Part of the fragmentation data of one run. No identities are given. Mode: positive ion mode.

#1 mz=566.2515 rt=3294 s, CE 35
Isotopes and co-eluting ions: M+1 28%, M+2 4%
{"mz_values": [388.3027, 548.3587, 370.2832], "intensity_values": [100, 4, 2]}

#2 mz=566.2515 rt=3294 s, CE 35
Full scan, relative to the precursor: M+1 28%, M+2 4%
{"mz_values": [388.3232, 389.3992, 548.4265, 370.3849], "intensity_values": [100, 23, 3, 2]}

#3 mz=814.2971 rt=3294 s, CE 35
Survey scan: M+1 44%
{"mz_values": [685.2975, 796.3965, 667.3572, 610.2762, 592.3784, 739.4496, 650.4460, 721.3730, 649.3492, 564.4247, 435.3620, 668.2108, 778.2866], "intensity_values": [100, 68, 65, 23, 9, 9, 7, 6, 5, 4, 3, 2, 2]}

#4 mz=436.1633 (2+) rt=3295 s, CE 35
{"mz_values": [362.7806, 371.7566, 308.1600, 398.8326, 417.3463, 590.2531, 427.2281, 564.2646, 719.3261, 407.2068, 320.1694, 372.4252, 427.9063, 595.3152, 179.0473, 566.3815, 418.3368], "intensity_values": [100, 22, 16, 12, 6, 6, 6, 6, 5, 4, 4, 3, 3, 3, 3, 3, 2]}

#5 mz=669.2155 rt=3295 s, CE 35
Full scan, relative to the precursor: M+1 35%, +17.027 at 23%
{"mz_values": [651.4590, 650.5944, 323.2402, 362.2920, 594.3494, 339.2086, 278.2622, 533.4468, 418.7078, 436.1600, 341.3058, 321.1160, 604.9055, 380.3512, 463.4073, 270.9938, 587.0142, 457.2795, 539.8345, 526.9949, 490.3207, 612.5744, 602.0562, 659.7730, 431.5082, 491.5989, 521.5336, 394.4533], "intensity_values": [100, 75, 56, 19, 19, 19, 18, 18, 18, 18, 17, 17, 15, 15, 13, 13, 13, 12, 12, 12, 12, 12, 12, 11, 11, 10, 10, 10]}

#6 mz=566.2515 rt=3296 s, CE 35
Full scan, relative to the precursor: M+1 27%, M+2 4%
{"mz_values": [388.2812, 548.4305, 370.4041], "intensity_values": [100, 4, 2]}

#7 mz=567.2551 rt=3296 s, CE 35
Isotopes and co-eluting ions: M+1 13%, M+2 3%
{"mz_values": [388.3461, 389.3151, 548.3997], "intensity_values": [100, 23, 3]}

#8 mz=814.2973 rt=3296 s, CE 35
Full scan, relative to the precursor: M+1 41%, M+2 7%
{"mz_values": [685.2798, 667.3939, 796.3732, 610.2570, 739.2401, 650.4566, 649.2886, 592.2521, 721.3942, 593.3148, 564.4376, 668.4247], "intensity_values": [100, 68, 64, 18, 8, 7, 6, 6, 5, 3, 3, 2]}

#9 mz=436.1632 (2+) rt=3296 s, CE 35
{"mz_values": [362.7271, 371.7559, 308.1369, 398.8067, 417.3032, 564.2781, 590.2960, 427.4817, 719.2595, 595.3521, 407.1741, 320.2040, 742.3022, 307.5076], "intensity_values": [100, 21, 16, 10, 7, 7, 7, 5, 5, 4, 3, 3, 2, 2]}

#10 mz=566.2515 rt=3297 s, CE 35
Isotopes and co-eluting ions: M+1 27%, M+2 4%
{"mz_values": [388.3240, 548.4069, 491.4142], "intensity_values": [100, 3, 2]}

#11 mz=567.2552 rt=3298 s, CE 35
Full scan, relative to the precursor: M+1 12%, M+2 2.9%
{"mz_values": [388.3429, 389.3125, 548.4083], "intensity_values": [100, 24, 3]}

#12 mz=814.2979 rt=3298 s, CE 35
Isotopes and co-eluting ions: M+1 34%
{"mz_values": [685.2921, 667.3666, 796.4423, 610.3428, 592.2938, 739.3255, 795.6934, 649.3381, 721.3865, 564.3515, 650.4234, 668.2007], "intensity_values": [100, 64, 55, 19, 8, 7, 5, 5, 4, 4, 3, 2]}

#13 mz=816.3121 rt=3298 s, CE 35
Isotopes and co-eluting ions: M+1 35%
{"mz_values": [798.4415, 686.2906, 687.3785, 797.5266, 669.4258, 668.3889, 611.2740, 651.4414, 780.4451, 685.2573, 612.3740, 740.4616, 594.3790, 667.2481], "intensity_values": [100, 26, 25, 23, 22, 13, 5, 4, 4, 3, 3, 3, 3, 2]}

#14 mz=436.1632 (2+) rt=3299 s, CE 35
{"mz_values": [362.7631, 371.7523, 308.2187, 398.7898, 564.3154, 427.5190, 417.3074, 590.3730, 595.3469, 320.2436, 719.3597, 418.3407, 153.1192, 407.2271, 742.3189], "intensity_values": [100, 22, 15, 13, 8, 7, 7, 5, 5, 4, 3, 3, 2, 2, 2]}

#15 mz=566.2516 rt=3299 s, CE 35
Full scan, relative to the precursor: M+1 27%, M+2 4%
{"mz_values": [388.2959, 548.4894, 509.4611], "intensity_values": [100, 2, 2]}

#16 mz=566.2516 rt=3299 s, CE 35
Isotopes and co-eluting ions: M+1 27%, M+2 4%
{"mz_values": [388.3095, 389.3207, 548.4109, 370.2794], "intensity_values": [100, 25, 3, 2]}

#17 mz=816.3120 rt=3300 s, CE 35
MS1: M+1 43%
{"mz_values": [798.5131, 687.3315, 669.4269, 686.3932, 797.5383, 668.3546, 685.5676, 780.5609, 651.4496, 612.3965, 594.3840], "intensity_values": [100, 23, 20, 18, 15, 10, 5, 4, 4, 3, 3]}

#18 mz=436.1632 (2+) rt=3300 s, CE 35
{"mz_values": [362.7502, 371.6772, 308.1833, 398.8824, 564.3981, 590.3821, 417.3330, 427.1248, 719.3228, 407.2846, 595.3511, 320.1377, 427.7582, 418.4088, 153.0446, 178.9928, 332.2797, 130.0154, 489.3899], "intensity_values": [100, 18, 17, 13, 9, 8, 5, 5, 4, 4, 4, 3, 2, 2, 2, 2, 2, 2, 2]}

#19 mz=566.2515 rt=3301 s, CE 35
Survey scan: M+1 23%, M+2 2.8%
{"mz_values": [388.3319, 548.3260, 370.3198], "intensity_values": [100, 4, 2]}

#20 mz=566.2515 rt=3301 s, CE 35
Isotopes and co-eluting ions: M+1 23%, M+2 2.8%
{"mz_values": [388.3223, 389.3132, 548.3874, 370.3063], "intensity_values": [100, 24, 4, 2]}

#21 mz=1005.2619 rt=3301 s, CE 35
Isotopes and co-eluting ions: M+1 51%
{"mz_values": [975.2532, 519.2477, 986.5079, 987.3303], "intensity_values": [100, 15, 11, 7]}

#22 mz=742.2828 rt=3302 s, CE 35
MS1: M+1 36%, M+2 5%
{"mz_values": [724.3231, 706.4005, 577.4128, 595.2755, 649.5171, 613.2864, 705.7945, 492.2804, 417.3866, 631.3185, 474.2645, 667.4392, 688.4003, 449.2905, 399.2689], "intensity_values": [100, 48, 45, 33, 6, 5, 4, 4, 4, 3, 3, 3, 3, 2, 2]}

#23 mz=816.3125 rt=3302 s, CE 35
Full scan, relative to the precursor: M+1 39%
{"mz_values": [798.4211, 687.3406, 797.5886, 669.3337, 686.3152, 668.4163, 780.4331, 685.4667, 611.3677, 612.2991, 651.5126, 667.4745], "intensity_values": [100, 22, 17, 16, 14, 8, 5, 4, 3, 3, 2, 2]}

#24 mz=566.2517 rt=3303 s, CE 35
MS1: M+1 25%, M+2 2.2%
{"mz_values": [388.3032, 548.3455, 370.3699, 271.1106], "intensity_values": [100, 3, 2, 2]}

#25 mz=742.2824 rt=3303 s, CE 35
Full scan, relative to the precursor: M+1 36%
{"mz_values": [724.3167, 706.3558, 577.3387, 595.3116, 649.3611, 417.3359, 613.2951, 667.3773, 688.3845, 492.4289, 631.4394, 449.3083, 474.3044, 274.1743, 399.2842], "intensity_values": [100, 57, 48, 34, 7, 5, 5, 4, 4, 4, 4, 3, 3, 2, 2]}

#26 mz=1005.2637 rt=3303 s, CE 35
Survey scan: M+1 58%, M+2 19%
{"mz_values": [975.2032, 519.1962, 987.2849, 986.3757, 703.0244, 875.3446], "intensity_values": [100, 16, 11, 5, 4, 2]}

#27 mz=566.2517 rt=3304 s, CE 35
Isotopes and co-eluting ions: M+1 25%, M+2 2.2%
{"mz_values": [388.3033, 389.3220, 548.3710, 370.3362], "intensity_values": [100, 29, 3, 2]}

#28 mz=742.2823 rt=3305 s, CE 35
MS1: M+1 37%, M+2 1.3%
{"mz_values": [724.3382, 706.3814, 577.3745, 595.3659, 723.7062, 649.4156, 613.3810, 492.3398, 631.3323, 399.3659, 417.3441, 667.4957, 688.3958, 474.3463, 449.3394, 273.9906, 433.1024], "intensity_values": [100, 64, 53, 43, 9, 8, 5, 5, 4, 4, 4, 4, 4, 4, 3, 2, 2]}

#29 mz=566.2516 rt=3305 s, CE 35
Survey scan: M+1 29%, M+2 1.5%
{"mz_values": [388.3033, 548.3599, 370.3418, 271.1035], "intensity_values": [100, 5, 3, 2]}

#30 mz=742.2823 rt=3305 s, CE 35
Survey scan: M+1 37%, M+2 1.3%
{"mz_values": [724.3494, 706.3502, 577.3892, 595.3907, 725.3312, 707.5018, 649.3703, 578.3818, 613.3340, 596.4299, 417.2667, 492.2765, 667.4083, 631.3438, 399.2979, 449.2066, 688.5067, 274.1355], "intensity_values": [100, 47, 39, 28, 18, 10, 6, 6, 6, 5, 4, 4, 4, 3, 3, 3, 2, 2]}

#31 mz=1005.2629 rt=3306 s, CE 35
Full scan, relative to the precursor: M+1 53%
{"mz_values": [975.1675, 519.3378, 987.3149, 986.3790, 857.5084, 518.7072, 337.2350, 875.3899, 968.4355], "intensity_values": [100, 14, 9, 5, 4, 4, 4, 2, 2]}

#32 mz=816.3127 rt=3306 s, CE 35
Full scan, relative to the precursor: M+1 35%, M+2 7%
{"mz_values": [798.4474, 669.4854, 687.3743, 797.5547, 686.3371, 780.3833, 668.5851, 685.5317, 651.4761, 667.7773, 611.5139, 723.4854, 612.3017], "intensity_values": [100, 20, 19, 13, 12, 6, 6, 3, 3, 2, 2, 2, 2]}

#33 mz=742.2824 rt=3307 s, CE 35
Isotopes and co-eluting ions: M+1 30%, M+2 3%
{"mz_values": [724.3273, 706.4009, 577.4319, 595.3871, 649.3828, 631.4153, 613.3906, 417.3663, 492.3510, 667.4367, 449.4072, 474.3165, 399.2781, 688.2464], "intensity_values": [100, 55, 49, 39, 7, 5, 5, 4, 4, 3, 3, 3, 3, 3]}

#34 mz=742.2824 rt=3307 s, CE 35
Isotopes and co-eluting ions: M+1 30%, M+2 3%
{"mz_values": [724.3396, 706.3892, 577.3486, 595.3295, 725.3148, 707.3602, 649.4089, 578.3702, 613.2568, 492.2407, 667.3317, 631.3417, 596.3309, 399.3964, 417.2846, 688.4329, 449.2848, 474.3497], "intensity_values": [100, 48, 40, 30, 15, 7, 6, 5, 5, 4, 3, 3, 3, 3, 3, 3, 3, 2]}

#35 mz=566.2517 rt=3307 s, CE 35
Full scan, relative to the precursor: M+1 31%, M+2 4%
{"mz_values": [388.3528, 548.3106, 271.1046, 370.3976, 272.1033, 433.1617], "intensity_values": [100, 4, 4, 2, 2, 2]}

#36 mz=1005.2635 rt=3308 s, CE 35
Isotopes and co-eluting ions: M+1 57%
{"mz_values": [975.3103, 519.2645, 986.5007, 987.3840, 857.3076, 337.2414, 968.5706, 937.4551, 977.1665, 961.8247], "intensity_values": [100, 13, 12, 7, 4, 3, 2, 2, 2, 2]}

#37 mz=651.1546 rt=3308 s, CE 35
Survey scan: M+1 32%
{"mz_values": [271.1050, 519.1910, 433.1458, 565.3242, 445.3374, 403.1625], "intensity_values": [100, 63, 5, 4, 2, 2]}

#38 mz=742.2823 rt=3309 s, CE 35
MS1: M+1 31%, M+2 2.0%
{"mz_values": [724.3107, 706.3553, 577.3783, 595.3497, 649.4465, 631.3006, 613.4102, 667.4598, 492.2650, 399.3460, 417.3793, 449.2488, 274.1299, 474.2999, 433.2369], "intensity_values": [100, 53, 47, 31, 8, 4, 4, 4, 4, 3, 3, 2, 2, 2, 2]}

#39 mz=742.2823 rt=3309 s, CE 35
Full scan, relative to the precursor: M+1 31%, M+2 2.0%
{"mz_values": [724.3251, 706.3986, 577.3898, 595.3685, 725.3455, 707.4097, 649.3939, 578.3878, 631.3289, 613.3406, 596.3799, 688.3719, 492.3442, 667.3599, 417.2711, 399.2616, 449.3306, 474.4037], "intensity_values": [100, 48, 38, 29, 15, 8, 6, 6, 4, 4, 4, 3, 3, 3, 3, 3, 2, 2]}

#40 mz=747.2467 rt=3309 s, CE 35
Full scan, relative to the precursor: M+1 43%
{"mz_values": [271.0662, 433.1058, 585.4675, 728.3781, 599.3042, 710.4410, 729.2263, 584.8515], "intensity_values": [100, 62, 12, 7, 6, 4, 4, 2]}

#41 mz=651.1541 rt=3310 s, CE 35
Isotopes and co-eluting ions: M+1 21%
{"mz_values": [271.1641, 519.2622, 433.2104, 565.2150, 475.2426, 445.4661], "intensity_values": [100, 58, 6, 5, 3, 3]}

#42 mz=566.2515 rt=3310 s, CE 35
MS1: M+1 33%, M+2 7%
{"mz_values": [388.3273, 271.1407, 548.4217, 272.1908, 491.3757, 433.1160], "intensity_values": [100, 5, 4, 3, 2, 2]}

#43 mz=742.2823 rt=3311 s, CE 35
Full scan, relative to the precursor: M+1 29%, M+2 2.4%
{"mz_values": [724.2938, 706.3840, 577.3947, 595.3835, 649.4547, 613.4869, 631.3367, 667.4215, 594.7798, 688.4014, 492.2761, 274.1125, 399.3080, 449.2614, 474.4310, 417.4401], "intensity_values": [100, 59, 48, 30, 8, 4, 4, 4, 4, 3, 3, 3, 3, 3, 2, 2]}

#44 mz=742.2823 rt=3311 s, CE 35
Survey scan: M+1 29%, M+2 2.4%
{"mz_values": [724.3464, 706.3618, 577.3591, 595.3043, 725.3150, 707.3748, 649.3976, 613.2870, 578.4379, 596.4693, 631.3282, 667.4507, 492.3071, 417.3499, 399.3084, 449.2902, 274.2000, 688.3822], "intensity_values": [100, 51, 41, 33, 20, 9, 6, 6, 6, 5, 4, 3, 3, 3, 3, 3, 3, 2]}

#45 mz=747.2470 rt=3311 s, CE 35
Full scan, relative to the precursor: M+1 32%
{"mz_values": [271.0895, 433.1215, 585.3163, 728.2029, 729.3964, 581.4779], "intensity_values": [100, 57, 14, 5, 3, 2]}

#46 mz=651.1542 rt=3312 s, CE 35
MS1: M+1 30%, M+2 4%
{"mz_values": [271.0790, 519.2751, 565.1266, 433.1147, 445.4685, 475.2161, 403.1626], "intensity_values": [100, 63, 6, 5, 4, 4, 3]}

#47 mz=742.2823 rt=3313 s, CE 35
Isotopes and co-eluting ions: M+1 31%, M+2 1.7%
{"mz_values": [724.3891, 706.2930, 577.3648, 595.2724, 649.4276, 613.3237, 492.3621, 631.4165, 449.2000, 417.2432, 667.5447, 474.3105, 399.3679, 274.2036, 688.3566], "intensity_values": [100, 57, 49, 36, 10, 5, 5, 5, 5, 4, 3, 3, 3, 2, 2]}

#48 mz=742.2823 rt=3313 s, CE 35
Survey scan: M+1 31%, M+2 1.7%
{"mz_values": [724.3405, 706.3832, 577.3965, 595.3618, 725.2932, 707.3989, 649.3830, 578.4219, 613.3129, 596.4667, 449.0884, 631.3038, 492.2828, 417.2792, 399.2328, 667.4235, 474.4128, 274.1649, 688.4409], "intensity_values": [100, 52, 39, 32, 21, 9, 6, 6, 6, 4, 4, 4, 4, 4, 3, 3, 3, 3, 2]}

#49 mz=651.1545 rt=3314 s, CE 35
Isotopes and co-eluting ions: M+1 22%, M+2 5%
{"mz_values": [271.0861, 519.1608, 433.2344, 565.2454, 475.2784, 403.1407, 445.4594], "intensity_values": [100, 62, 5, 5, 3, 3, 3]}

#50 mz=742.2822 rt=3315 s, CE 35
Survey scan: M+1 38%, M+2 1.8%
{"mz_values": [724.2759, 706.3492, 577.3760, 595.2949, 649.4670, 613.3944, 631.3165, 612.3030, 449.2676, 492.2507, 417.3994, 667.5147, 399.2955, 274.1692, 688.4496], "intensity_values": [100, 57, 48, 37, 6, 6, 5, 4, 4, 4, 4, 4, 3, 2, 2]}

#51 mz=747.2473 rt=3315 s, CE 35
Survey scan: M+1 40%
{"mz_values": [271.0726, 433.1792, 585.2899, 728.3362, 567.3287, 729.2875], "intensity_values": [100, 56, 17, 3, 2, 2]}

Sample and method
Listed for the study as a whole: Petroselinum crispum, blank sample
Instrument: LTQ-FT (Thermo Fisher Scientific)
This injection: tissue: root; organism: Petroselinum crispum; cultivar: Paramount; treatment: cultivation shelf grown
Project: LC-MS analysis of parsley
Repository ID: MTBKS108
